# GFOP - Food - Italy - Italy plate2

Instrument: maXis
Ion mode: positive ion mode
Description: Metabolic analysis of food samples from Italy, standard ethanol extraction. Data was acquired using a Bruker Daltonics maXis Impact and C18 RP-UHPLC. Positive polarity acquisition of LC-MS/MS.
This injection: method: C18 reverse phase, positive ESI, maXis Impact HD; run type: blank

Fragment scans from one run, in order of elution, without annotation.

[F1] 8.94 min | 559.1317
    223.0643 9
    224.0621 4
    225.0506 6
    227.0439 2
    228.0425 2
    281.0487 1
    285.0103 2
    286.0110 2
    287.0087 5
    288.0063 2
    299.0611 3
    300.0612 5
    301.0580 5
    302.0572 3
    355.0716 4
    356.0687 4
    357.0688 6
    358.0693 4
    559.1303 100

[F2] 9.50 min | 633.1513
    149.0431 2
    167.0544 2
    168.0577 1
    223.0626 8
    224.0664 4
    225.0400 4
    225.0609 4
    226.0449 2
    227.0414 2
    266.9980 2
    285.0098 5
    286.0103 3
    287.0075 6
    298.0798 1
    299.0625 6
    300.0635 5
    301.0568 5
    302.0598 2
    343.0139 1
    355.0698 11
    356.0694 8
    357.0675 15
    358.0667 6
    359.0244 1
    359.0653 3
    360.0274 1
    361.0291 5
    362.0254 1
    371.1013 2
    372.0987 3
    373.1003 4
    374.1029 1
    429.0884 1
    431.0893 3
    432.0878 1
    633.1502 100

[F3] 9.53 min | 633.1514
    223.0641 9
    225.0482 9
    227.0455 7
    281.0509 4
    285.0100 7
    287.0071 4
    299.0636 10
    300.0579 6
    301.0595 12
    302.0619 5
    355.0697 14
    356.0734 12
    357.0674 18
    358.0662 5
    359.0303 4
    361.0307 8
    371.0944 6
    373.1009 5
    633.1497 100

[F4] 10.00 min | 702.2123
    149.0444 8
    167.0568 10
    223.0621 41
    224.0614 8
    225.0415 17
    226.0451 5
    239.0947 5
    266.9995 4
    281.0523 13
    282.0538 3
    285.0097 32
    286.0083 3
    287.0041 4
    297.0818 16
    299.0611 52
    300.0635 13
    301.0606 9
    303.0231 3
    341.0154 10
    342.0153 4
    355.0697 100
    356.0698 34
    357.0679 18
    358.0681 5
    359.0276 38
    360.0294 16
    361.0298 7
    371.1003 23
    372.1007 11
    373.0877 9
    429.0885 28
    430.0897 9
    445.1233 9
    446.1158 4
    603.5316 4

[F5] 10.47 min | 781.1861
    146.9814 2
    184.0733 22
    223.0619 5
    224.0644 4
    225.0632 3
    283.0503 2
    285.0092 4
    287.0098 2
    299.0626 9
    300.0633 4
    301.0583 3
    355.0688 11
    356.0715 10
    357.0689 12
    358.0666 4
    359.0298 2
    360.0313 4
    361.0255 7
    372.1028 3
    373.0963 3
    374.0976 2
    430.0883 2
    781.1870 100

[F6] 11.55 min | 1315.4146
    265.2527 3
    307.2625 11
    308.2785 2
    309.2786 41
    310.2792 12
    311.2828 2
    657.4528 2
    1312.4264 3
    1312.9360 3
    1313.4269 5
    1313.9139 4
    1315.4153 100

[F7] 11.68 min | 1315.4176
    283.2631 2
    307.2651 5
    308.2687 2
    309.2766 23
    310.2822 7
    353.3088 3
    745.5054 2
    1017.0115 2
    1312.4376 4
    1312.9403 5
    1313.4426 4
    1315.4126 100

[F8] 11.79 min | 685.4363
    685.4363 100

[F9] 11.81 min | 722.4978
    495.2671 6
    496.2679 2
    551.3298 11
    552.3370 3
    607.3885 8
    608.3963 4
    663.4520 8
    664.4584 3
    685.4344 100
    686.4381 27

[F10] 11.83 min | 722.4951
    495.2651 11
    496.2730 3
    551.3270 10
    552.3318 3
    607.3875 8
    608.3964 4
    663.4516 6
    664.4586 4
    685.4364 100
    686.4370 28

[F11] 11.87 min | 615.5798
    613.4024 2
    615.5798 100

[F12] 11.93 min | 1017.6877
    309.2779 30
    310.2833 5
    1015.6714 5
    1015.7238 4
    1016.0594 6
    1017.6918 100

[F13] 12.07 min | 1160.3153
    307.2649 7
    309.2797 14
    1076.7466 5
    1156.8198 6
    1157.3223 8
    1157.8226 7
    1158.3209 8
    1160.3136 100

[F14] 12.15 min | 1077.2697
    1017.3522 7
    1017.6940 6
    1018.0200 7
    1073.7159 7
    1074.2379 6
    1074.7111 6
    1077.2681 100

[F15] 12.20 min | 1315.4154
    263.2365 1
    307.2613 4
    308.2627 2
    309.2787 21
    310.2819 6
    1311.4237 1
    1312.4222 2
    1312.9318 3
    1313.0175 1
    1313.4336 3
    1315.4158 100

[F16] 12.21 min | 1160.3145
    307.2574 6
    309.2795 10
    1017.3560 5
    1156.7928 6
    1157.3389 6
    1157.8387 6
    1158.3099 7
    1160.3184 100

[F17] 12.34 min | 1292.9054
    307.2659 7
    309.2795 38
    310.2816 9
    1288.8976 7
    1289.3981 26
    1289.9080 21
    1290.3958 12
    1290.8929 9
    1292.8992 100

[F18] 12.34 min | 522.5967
    381.3284 5
    522.5953 100

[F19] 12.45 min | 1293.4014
    307.2656 2
    308.2707 2
    309.2785 15
    310.2849 4
    1289.3984 11
    1289.8993 6
    1290.4060 6
    1290.8984 5
    1291.4066 6
    1293.4030 100

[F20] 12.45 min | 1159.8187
    307.2643 10
    309.2838 7
    1156.8149 19
    1157.3142 9
    1159.8138 100

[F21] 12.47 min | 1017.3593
    309.2783 23
    310.2792 9
    1017.3594 100

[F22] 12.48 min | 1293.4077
    307.2653 5
    309.2794 21
    310.2857 8
    1288.9060 2
    1289.3932 4
    1289.8945 10
    1290.3943 6
    1290.8998 3
    1291.3960 4
    1291.8986 3
    1293.4003 100

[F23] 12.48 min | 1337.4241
    307.2620 5
    309.2801 19
    310.2823 3
    1334.4395 3
    1337.4308 100

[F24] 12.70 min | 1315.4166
    265.2556 2
    307.2628 3
    309.2784 15
    310.2817 4
    1017.3504 1
    1311.9182 1
    1312.3853 1
    1312.9281 2
    1313.4484 1
    1315.4131 100

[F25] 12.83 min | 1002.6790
    309.2746 12
    1000.0172 7
    1000.3485 5
    1002.6796 100

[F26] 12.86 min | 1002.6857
    309.2813 20
    999.6646 8
    1002.6838 100

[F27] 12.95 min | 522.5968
    173.9890 4
    522.5972 100

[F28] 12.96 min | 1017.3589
    309.2779 19
    310.2845 4
    994.0085 4
    1014.7260 3
    1015.6881 4
    1017.3575 100

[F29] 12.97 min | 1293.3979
    307.2675 2
    309.2789 11
    310.2861 2
    1289.3960 4
    1289.9109 5
    1290.4165 4
    1290.9000 3
    1291.4165 4
    1291.8392 2
    1293.4011 100

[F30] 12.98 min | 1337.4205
    307.2653 7
    309.2778 18
    310.2812 4
    1337.4253 100

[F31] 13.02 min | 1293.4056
    307.2640 6
    309.2775 18
    310.2860 4
    311.2881 2
    1289.4052 3
    1289.8994 5
    1290.4225 4
    1290.9034 4
    1291.4117 2
    1291.8817 3
    1293.4006 100
